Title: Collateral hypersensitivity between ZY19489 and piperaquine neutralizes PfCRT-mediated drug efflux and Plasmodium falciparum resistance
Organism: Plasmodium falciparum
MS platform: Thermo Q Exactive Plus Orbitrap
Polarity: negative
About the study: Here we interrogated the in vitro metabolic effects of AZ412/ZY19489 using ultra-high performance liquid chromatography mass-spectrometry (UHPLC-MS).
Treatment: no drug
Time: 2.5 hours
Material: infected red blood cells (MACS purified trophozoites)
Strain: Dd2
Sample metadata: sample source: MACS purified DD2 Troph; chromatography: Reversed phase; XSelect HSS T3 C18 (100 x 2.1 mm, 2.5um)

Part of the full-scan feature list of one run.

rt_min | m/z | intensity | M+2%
7.42 | 217.003 | 1.1e5 | -
7.42 | 254.959 | 7.0e4 | -
7.43 | 208.953 | 2.1e5 | -
7.43 | 115.921 | 9.4e4 | -
7.43 | 119.035 | 9.3e4 | -
7.44 | 142.972 | 2.5e5 | -
7.44 | 122.976 | 7.9e4 | -
7.44 | 569.082 | 7.8e4 | -
7.44 | 168.969 | 7.0e4 | -
7.45 | 190.971 | 2.3e5 | -
7.45 | 144.968 | 2.0e5 | -
7.45 | 310.203 | 1.6e5 | -
7.45 | 189.974 | 1.3e5 | -
7.45 | 172.134 | 1.1e5 | -
7.45 | 170.964 | 9.0e4 | -
7.45 | 218.103 | 8.8e4 | -
7.45 | 187.979 | 8.5e4 | -
7.46 | 454.977 | 2.2e5 | -
7.46 | 188.975 | 1.6e5 | -
7.46 | 174.046 | 1.2e5 | -
7.46 | 345.276 | 6.9e4 | -
7.47 | 175.042 | 6.1e5 | -
7.47 | 105.019 | 3.4e5 | -
7.47 | 121.011 | 2.5e5 | -
7.47 | 101.005 | 2.1e5 | -
7.47 | 531.126 | 1.4e5 | -
7.47 | 219.087 | 1.2e5 | -
7.47 | 161.026 | 7.6e4 | -
7.48 | 109.009 | 2.6e5 | -
7.48 | 173.026 | 1.5e5 | -
7.48 | 175.098 | 1.5e5 | -
7.48 | 159.011 | 1.3e5 | -
7.48 | 108.012 | 1.2e5 | -
7.48 | 107.013 | 1.2e5 | -
7.48 | 151.020 | 8.8e4 | -
7.48 | 203.037 | 8.0e4 | -
7.48 | 519.052 | 7.8e4 | -
7.48 | 189.058 | 7.1e4 | -
7.49 | 176.037 | 3.5e5 | -
7.49 | 205.052 | 1.1e5 | -
7.50 | 190.053 | 7.8e4 | -
7.52 | 178.973 | 3.3e5 | -
7.52 | 129.015 | 1.4e5 | -
7.52 | 146.027 | 7.3e4 | -
7.52 | 125.023 | 7.2e4 | -
7.53 | 154.015 | 2.9e5 | -
7.53 | 135.027 | 1.7e5 | -
7.53 | 127.001 | 8.3e4 | -
7.53 | 272.223 | 7.7e4 | -
7.53 | 173.022 | 7.6e4 | -
7.53 | 128.018 | 7.5e4 | -
7.53 | 258.207 | 7.1e4 | -
7.55 | 152.019 | 6.4e5 | -
7.55 | 155.011 | 4.1e5 | 27
7.55 | 151.023 | 1.6e5 | -
7.55 | 304.115 | 1.5e5 | -
7.55 | 175.017 | 1.0e5 | -
7.55 | 174.021 | 8.2e4 | -
7.55 | 99.045 | 7.9e4 | -
7.55 | 167.031 | 7.7e4 | -
7.56 | 111.004 | 2.6e5 | -
7.56 | 208.075 | 1.4e5 | -
7.56 | 110.008 | 1.3e5 | -
7.56 | 156.011 | 7.7e4 | -
7.56 | 211.074 | 7.5e4 | -
7.57 | 85.008 | 1.9e5 | -
7.57 | 131.010 | 1.6e5 | -
7.57 | 123.007 | 1.6e5 | -
7.57 | 130.014 | 6.9e4 | -
7.58 | 429.058 | 3.2e5 | -
7.58 | 137.023 | 1.6e5 | -
7.59 | 154.928 | 3.0e5 | -
7.59 | 326.065 | 2.7e5 | 37
7.59 | 135.895 | 2.0e5 | -
7.60 | 136.892 | 4.5e5 | -
7.60 | 156.925 | 1.1e5 | -
7.60 | 216.093 | 8.9e4 | -
7.61 | 134.943 | 6.7e5 | -
7.61 | 272.089 | 2.6e5 | -
7.61 | 296.200 | 9.1e4 | -
7.61 | 236.799 | 7.2e4 | -
7.62 | 234.802 | 7.2e4 | -
7.63 | 310.216 | 7.0e4 | -
7.64 | 387.010 | 3.0e5 | -
7.66 | 229.012 | 4.8e5 | -
7.70 | 290.088 | 1.5e5 | -
7.73 | 260.089 | 1.3e5 | -
7.76 | 146.032 | 3.3e5 | -
7.76 | 364.164 | 2.2e5 | 52
7.76 | 260.154 | 2.0e5 | -
7.76 | 274.153 | 1.4e5 | -
7.76 | 194.095 | 9.4e4 | -
7.76 | 257.095 | 8.9e4 | -
7.76 | 262.121 | 8.1e4 | -
7.77 | 204.092 | 3.4e5 | -
7.77 | 144.870 | 9.8e4 | -
7.78 | 144.067 | 1.9e5 | -
7.79 | 92.928 | 2.4e5 | -
7.79 | 264.137 | 1.7e5 | -
7.80 | 144.035 | 5.2e5 | -
